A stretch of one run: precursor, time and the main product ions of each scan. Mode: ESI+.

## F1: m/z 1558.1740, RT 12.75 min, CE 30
mz_values <- c(124.9998, 146.9816, 184.0731, 185.0772, 198.0886, 214.8376, 478.3274, 504.3440, 505.3481, 577.5176, 603.5319, 625.5153, 626.5176, 808.5668, 996.0167, 1537.9520)
intensity_values <- c(5, 10, 100, 3, 10, 9, 5, 27, 7, 18, 5, 5, 4, 4, 3, 3)

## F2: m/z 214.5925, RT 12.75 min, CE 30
mz_values <- c(109.9178, 184.8118, 191.0235)
intensity_values <- c(73, 71, 100)

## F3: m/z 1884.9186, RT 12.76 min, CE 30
mz_values <- c(184.0731, 185.0766, 302.7963)
intensity_values <- c(100, 6, 4)

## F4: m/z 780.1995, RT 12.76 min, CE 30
mz_values <- c(67.9968, 105.9331, 111.1382, 159.8381, 184.0732, 302.7898, 366.2311, 500.5635, 662.1918, 722.3514, 722.4279)
intensity_values <- c(10, 9, 8, 12, 71, 100, 9, 9, 9, 11, 19)

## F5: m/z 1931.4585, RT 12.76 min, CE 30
mz_values <- c(184.0730, 302.7995)
intensity_values <- c(100, 5)

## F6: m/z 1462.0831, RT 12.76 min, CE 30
mz_values <- c(109.1014, 111.1171, 121.1015, 135.1168, 149.1322, 184.0732, 239.2371, 247.2420, 265.2521, 302.7892, 339.2889, 577.4678, 577.5181, 603.5334, 715.6680)
intensity_values <- c(3, 4, 4, 4, 6, 11, 6, 4, 18, 20, 6, 5, 88, 100, 5)

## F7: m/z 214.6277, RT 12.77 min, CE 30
mz_values <- c(82.9919, 90.9032, 119.0857, 128.8467, 134.0432, 207.9641)
intensity_values <- c(77, 91, 99, 79, 100, 90)

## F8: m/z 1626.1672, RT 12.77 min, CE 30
mz_values <- c(184.0731, 185.0765, 302.7848, 718.4488)
intensity_values <- c(100, 3, 9, 3)

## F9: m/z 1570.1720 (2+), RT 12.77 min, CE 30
mz_values <- c(302.7842, 302.8060, 364.4699, 412.9073, 441.3734, 459.4730, 488.3051, 504.3442, 577.5171, 578.5220, 599.5007, 600.5055, 601.5048, 603.2277, 603.5291, 625.5157, 626.5187, 627.5216, 706.5405, 722.0004, 723.4933, 724.4907, 725.5019, 749.5064, 750.5084, 751.5135, 760.5848, 782.5611, 783.5666, 784.5706, 797.4717, 808.5729, 809.5820, 810.5899, 915.9585, 2859.0461)
intensity_values <- c(84, 26, 11, 11, 11, 10, 12, 100, 13, 17, 29, 54, 16, 11, 20, 65, 56, 35, 10, 32, 24, 30, 13, 27, 34, 18, 24, 26, 23, 16, 10, 34, 32, 28, 11, 11)

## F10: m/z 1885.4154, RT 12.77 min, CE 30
mz_values <- c(184.0731, 185.0766, 302.7832)
intensity_values <- c(100, 6, 6)

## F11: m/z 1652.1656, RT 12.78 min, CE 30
mz_values <- c(124.9998, 184.0731, 185.0765, 302.7832, 302.8042)
intensity_values <- c(4, 100, 5, 9, 4)

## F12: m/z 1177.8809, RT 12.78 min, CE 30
mz_values <- c(86.0967, 88.9894, 146.9816, 172.0683, 184.0732, 302.7756, 302.7969, 316.8689, 332.8698, 407.5027, 434.0452, 504.3440, 592.8837, 612.0038, 625.5131, 717.5323)
intensity_values <- c(11, 7, 21, 7, 100, 11, 59, 7, 8, 7, 8, 16, 7, 7, 14, 19)

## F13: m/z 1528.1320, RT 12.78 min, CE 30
mz_values <- c(146.9816, 184.0731, 302.7903, 717.5243, 717.6038)
intensity_values <- c(7, 100, 18, 4, 4)

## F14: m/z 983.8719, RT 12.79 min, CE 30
mz_values <- c(105.0701, 131.0854, 302.7913, 355.2987, 367.2986, 384.3253, 401.3520, 722.1308, 722.2037)
intensity_values <- c(4, 3, 20, 10, 4, 100, 32, 4, 4)

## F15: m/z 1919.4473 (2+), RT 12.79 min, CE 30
mz_values <- c(302.7871, 311.6326, 340.1169, 503.1297, 545.4902, 595.4037, 625.5161, 722.2135, 760.5815, 761.5826, 786.5984, 787.6037, 820.2564, 951.0173, 962.5157, 2516.8223, 3230.7249, 3792.8826)
intensity_values <- c(100, 10, 9, 9, 10, 10, 10, 25, 44, 26, 77, 48, 12, 10, 11, 12, 12, 12)

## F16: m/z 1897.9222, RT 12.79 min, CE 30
mz_values <- c(184.0731, 185.0766, 302.7896)
intensity_values <- c(100, 4, 6)

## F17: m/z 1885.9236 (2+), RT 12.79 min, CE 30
mz_values <- c(302.7871, 329.5554, 760.5853, 761.5850, 786.5961, 787.6007, 846.5870, 951.0269, 1480.1163, 1544.0986, 1732.1414, 1876.0502, 2196.2883, 2610.6721, 3284.7549)
intensity_values <- c(100, 26, 64, 73, 89, 81, 26, 34, 33, 30, 30, 30, 29, 30, 35)

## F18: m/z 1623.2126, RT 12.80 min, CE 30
mz_values <- c(124.9998, 184.0731, 185.0767, 302.8025)
intensity_values <- c(3, 100, 6, 4)

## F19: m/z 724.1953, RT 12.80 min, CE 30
mz_values <- c(50.9090, 173.2244, 196.7969, 198.2109, 199.8936, 212.7665, 302.7821, 302.8036, 697.6421, 721.8856, 721.9601)
intensity_values <- c(14, 14, 14, 14, 15, 18, 100, 60, 16, 47, 31)

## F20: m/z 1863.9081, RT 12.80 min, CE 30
mz_values <- c(184.0732, 185.0767, 302.7924, 577.5179, 716.2371)
intensity_values <- c(100, 4, 9, 6, 4)

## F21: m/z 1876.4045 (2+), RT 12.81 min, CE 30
mz_values <- c(278.5303, 291.4714, 302.7881, 424.6900, 576.5214, 577.5167, 578.5198, 579.1904, 596.6302, 603.5336, 684.9338, 721.8550, 721.9242, 760.5848, 786.5983, 890.2882, 925.8028, 2017.3777, 2565.6792, 2584.7878)
intensity_values <- c(9, 10, 100, 11, 10, 32, 17, 10, 9, 49, 13, 16, 15, 13, 62, 13, 12, 10, 15, 13)

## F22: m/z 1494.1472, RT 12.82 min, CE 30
mz_values <- c(184.0732, 302.7831)
intensity_values <- c(100, 4)

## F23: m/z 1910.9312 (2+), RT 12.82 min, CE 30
mz_values <- c(302.7783, 302.7997, 313.2711, 534.7499, 705.9609, 723.1553, 760.5856, 761.5685, 786.5992, 787.6035, 857.5250, 910.7297, 911.4191, 1278.5817, 1579.5569, 2197.8386, 2806.6909)
intensity_values <- c(17, 45, 10, 11, 16, 13, 18, 11, 100, 47, 11, 10, 11, 11, 12, 13, 13)

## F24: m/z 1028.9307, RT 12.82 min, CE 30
mz_values <- c(302.7862, 355.2992, 367.2997, 384.3253, 401.3519, 665.5912, 702.9421)
intensity_values <- c(10, 9, 4, 100, 47, 3, 5)

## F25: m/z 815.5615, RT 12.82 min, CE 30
mz_values <- c(57.0706, 67.9964, 69.8867, 81.0703, 85.1016, 95.0859, 97.1016, 107.0857, 110.0993, 123.1169, 184.0733, 265.8949, 302.7851, 341.3040, 342.3087, 630.5530, 773.0811, 804.5419)
intensity_values <- c(37, 25, 26, 28, 38, 33, 31, 31, 28, 41, 52, 28, 100, 64, 59, 56, 29, 31)

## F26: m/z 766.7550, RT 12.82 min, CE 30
mz_values <- c(76.0690, 120.9661, 149.0811, 159.8450, 164.0081, 184.0729, 219.0274, 302.7848, 302.8027, 384.3497, 418.5051, 441.2346, 588.7946, 588.8576, 603.5319, 625.5167, 701.9344, 702.0111)
intensity_values <- c(11, 65, 10, 10, 100, 23, 10, 25, 23, 12, 11, 12, 12, 14, 34, 25, 17, 17)

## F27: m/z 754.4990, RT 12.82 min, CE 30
mz_values <- c(77.0079, 184.0731, 185.0763, 302.7914, 500.7830, 701.9037)
intensity_values <- c(3, 100, 13, 11, 3, 4)

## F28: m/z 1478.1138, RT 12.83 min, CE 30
mz_values <- c(184.0732)
intensity_values <- c(100)

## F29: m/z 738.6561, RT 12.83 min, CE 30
mz_values <- c(53.9556, 139.9438, 184.0730, 185.0765, 302.7848, 383.0377, 545.1088, 579.2609, 616.8712, 721.5856, 721.8950, 724.2241)
intensity_values <- c(11, 11, 56, 23, 100, 13, 12, 15, 12, 14, 33, 15)

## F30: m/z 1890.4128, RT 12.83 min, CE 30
mz_values <- c(184.0732, 185.0763, 302.7934, 603.5333)
intensity_values <- c(100, 7, 6, 4)

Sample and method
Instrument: Thermo Q Exactive HF-X Orbitrap
Study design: Hep3B liver cells expressing wild type or I148M mutant PNPLA3 were grown with or without oleic acid to study effects on the cellular lipidome. The design crosses genotype with oleic acid supplementation, with three biological replicates and technical injections each.
Run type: pooled QC
Method: data-dependent MS2, positive mode
Run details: material: Hep3B Cells; chromatography: Reversed phase; Thermo Accucore C30 (150 x 2.1mm,2.6um)
Data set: Hep3B PNPLA3 wild type and PNPLA3(I148M) lipidomics
Repository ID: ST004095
